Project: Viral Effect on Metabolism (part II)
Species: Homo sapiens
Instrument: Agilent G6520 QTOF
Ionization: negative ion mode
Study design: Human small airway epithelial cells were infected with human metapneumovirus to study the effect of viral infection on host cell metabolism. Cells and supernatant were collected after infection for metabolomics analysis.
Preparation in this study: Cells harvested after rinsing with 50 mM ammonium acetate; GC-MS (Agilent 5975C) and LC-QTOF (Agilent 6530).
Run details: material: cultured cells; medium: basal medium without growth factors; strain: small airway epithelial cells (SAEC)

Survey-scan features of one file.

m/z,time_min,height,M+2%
204.085,5.11,1.2e4,-
225.068,5.11,7.5e3,-
143.107,5.14,6.7e3,-
621.303,5.16,5.0e3,-
599.319,5.19,2.2e4,8
840.573,5.21,1.1e4,-
842.588,5.21,9.2e3,-
838.558,5.21,7.8e3,-
836.542,5.21,5.8e3,-
597.303,5.27,5.7e3,-
812.543,5.29,3.2e4,-
249.031,5.29,6.3e3,-
814.557,5.31,2.0e4,30
225.072,5.37,4.1e3,-
810.526,5.41,1.5e4,-
788.543,5.47,1.2e5,-
808.509,5.47,6.2e3,-
187.134,5.47,4.7e3,-
786.528,5.49,7.9e4,-
784.511,5.54,1.2e4,-
746.531,5.59,4.6e3,-
760.512,5.67,1.0e5,12
782.493,5.67,6.9e3,-
61.989,5.72,4.2e3,-
758.497,5.74,3.5e4,-
718.501,5.82,4.1e3,-
732.481,5.94,2.6e4,16
248.972,6.12,1.3e4,-
172.958,6.51,8.7e3,-
164.035,6.51,4.2e3,-
154.947,6.59,5.9e3,-
247.047,6.79,1.3e4,-
233.045,6.79,7.7e3,-
180.066,6.91,1.3e4,-
249.031,6.92,6.5e3,-
118.051,7.07,1.1e4,-
286.101,7.17,4.5e3,-
343.093,7.19,5.4e3,-
145.062,7.42,7.5e5,-
313.112,7.42,9.4e4,-
127.051,7.42,6.9e4,-
481.162,7.44,1.4e4,-
109.041,7.46,7.7e3,-
497.136,7.47,8.9e3,-
128.037,7.49,2.3e4,-
329.086,7.51,2.8e4,-
357.132,7.54,1.3e4,-
147.066,7.54,6.8e3,-
335.094,7.59,6.3e3,-
351.070,7.64,4.1e3,-
183.017,7.72,8.7e3,-
121.029,7.76,5.2e3,-
167.043,7.84,3.0e4,-
371.070,8.01,5.6e3,-
387.045,8.02,3.9e3,-
218.994,8.39,5.3e3,-
203.020,8.52,3.6e4,37
260.978,8.54,4.3e3,-
227.065,8.61,4.8e3,-
405.141,8.71,9.3e3,-
214.046,8.71,4.1e3,-
463.100,8.72,8.1e3,-
247.041,8.76,1.7e4,-
665.222,8.77,3.9e3,20
249.036,8.82,7.4e3,-
311.024,8.82,7.2e3,-
513.144,8.94,1.7e4,21
392.160,8.97,1.9e4,-
475.189,8.99,1.8e5,13
773.226,8.99,6.6e3,32
1033.307,8.99,3.8e3,-
995.350,9.04,3.9e3,-
497.171,9.07,3.1e5,11
757.251,9.09,4.6e4,21
393.162,9.12,4.1e3,-
571.103,9.12,4.1e3,-
155.064,9.24,6.8e3,-
154.062,9.31,8.4e4,-
414.141,9.34,6.8e3,-
212.021,9.39,5.6e3,-
218.103,9.39,5.4e3,-
261.059,9.41,6.2e3,-
131.046,9.47,6.8e3,-
982.993,9.62,1.1e5,-
966.996,9.62,6.8e4,3
955.971,9.62,3.0e4,30
1033.988,9.62,2.9e4,-
996.012,9.62,2.0e4,-
1176.234,9.62,1.9e4,-
1040.038,9.62,1.1e4,-
298.049,9.62,7.9e3,-
705.991,9.62,6.7e3,-
806.985,9.62,6.7e3,-
253.216,9.62,4.6e3,-
92.928,9.66,4.8e3,-
297.046,9.67,7.3e4,-
412.963,9.67,1.3e4,-
558.129,9.67,4.4e3,-
555.129,9.69,4.1e4,-
353.007,9.69,2.8e4,-
355.004,9.69,2.2e4,25
675.041,9.69,4.8e3,-
729.004,9.69,4.6e3,-
524.297,9.69,4.4e3,-
470.921,9.71,8.6e3,-
617.083,9.71,5.0e3,-
472.919,9.71,4.7e3,-
410.966,9.74,1.3e4,-
673.043,9.74,1.2e4,-
615.085,9.76,1.8e4,-
816.213,9.76,6.4e3,-
931.127,9.76,4.9e3,-
295.049,9.77,2.0e5,-
613.087,9.77,2.4e4,-
671.046,9.77,1.0e4,-
468.925,9.77,6.5e3,-
131.081,9.77,4.4e3,-
557.126,9.81,1.9e4,-
873.169,9.82,9.4e3,-
875.166,9.82,7.9e3,-
731.002,9.82,6.6e3,-
414.962,9.82,5.2e3,-
173.104,9.84,1.7e4,-
991.083,9.84,4.0e3,-
411.201,9.86,4.4e3,-
815.210,9.87,2.1e4,-
186.044,9.87,3.9e3,-
187.042,9.89,1.4e4,-
817.208,9.89,1.1e4,-
614.090,9.89,5.1e3,-
374.989,9.92,7.0e3,-
933.125,9.92,5.9e3,49
377.049,9.96,5.2e3,-
357.014,9.96,4.9e3,-
1133.250,9.96,3.9e3,-
317.031,9.97,1.9e4,41
1075.291,9.97,6.1e3,61
376.987,9.97,4.8e3,-
171.027,10.01,4.6e3,-
357.025,10.06,6.1e3,-
577.111,10.07,9.4e3,-
349.104,10.09,9.6e3,-
661.095,10.09,4.7e3,-
422.994,10.09,4.2e3,39
837.191,10.09,4.0e3,-
371.085,10.12,3.8e3,-
321.092,10.21,6.7e3,-
433.183,10.21,5.1e3,-
483.098,10.24,5.5e3,-
402.098,10.31,4.2e3,-
381.066,10.32,7.4e3,-
780.235,10.32,5.6e3,-
388.115,10.34,1.2e4,-
603.136,10.34,1.0e4,-
542.138,10.34,3.9e3,-
423.078,10.36,9.5e3,-
1019.332,10.36,6.5e3,15
342.078,10.36,4.5e3,-
505.080,10.36,3.8e3,-
237.091,10.37,2.0e6,-
779.233,10.37,1.8e4,-
601.155,10.37,7.1e3,-
1039.314,10.37,6.8e3,-
260.076,10.39,1.6e4,-
240.091,10.39,1.0e4,-
864.219,10.39,3.8e3,-
237.230,10.41,1.1e5,-
319.094,10.41,1.0e5,-
401.096,10.41,2.2e4,-
1123.297,10.41,4.9e3,-
685.137,10.41,4.6e3,-
519.153,10.42,4.8e4,-
1017.333,10.42,2.0e4,-
239.089,10.44,1.0e5,-
541.135,10.44,1.6e4,-
579.171,10.44,1.0e4,-
235.075,10.44,7.7e3,-
521.151,10.44,6.8e3,-
136.007,10.44,5.0e3,-
450.164,10.44,5.0e3,-
259.073,10.46,1.5e5,-
341.075,10.46,3.4e4,-
907.179,10.46,4.7e3,-
520.156,10.47,1.1e4,-
261.070,10.47,8.7e3,-
781.232,10.47,4.1e3,-
449.161,10.49,2.0e4,-
863.216,10.49,1.1e4,-
275.048,10.49,4.1e3,-
425.059,10.49,3.7e3,-
257.055,10.51,1.2e4,-
885.197,10.51,7.2e3,-
507.061,10.51,4.6e3,-
337.052,10.51,3.9e3,-
625.117,10.56,1.5e4,15
410.097,10.59,4.1e3,-
647.099,10.61,8.8e3,-
299.065,10.62,2.4e4,-
753.064,10.62,3.8e3,-
365.036,10.64,2.5e4,-
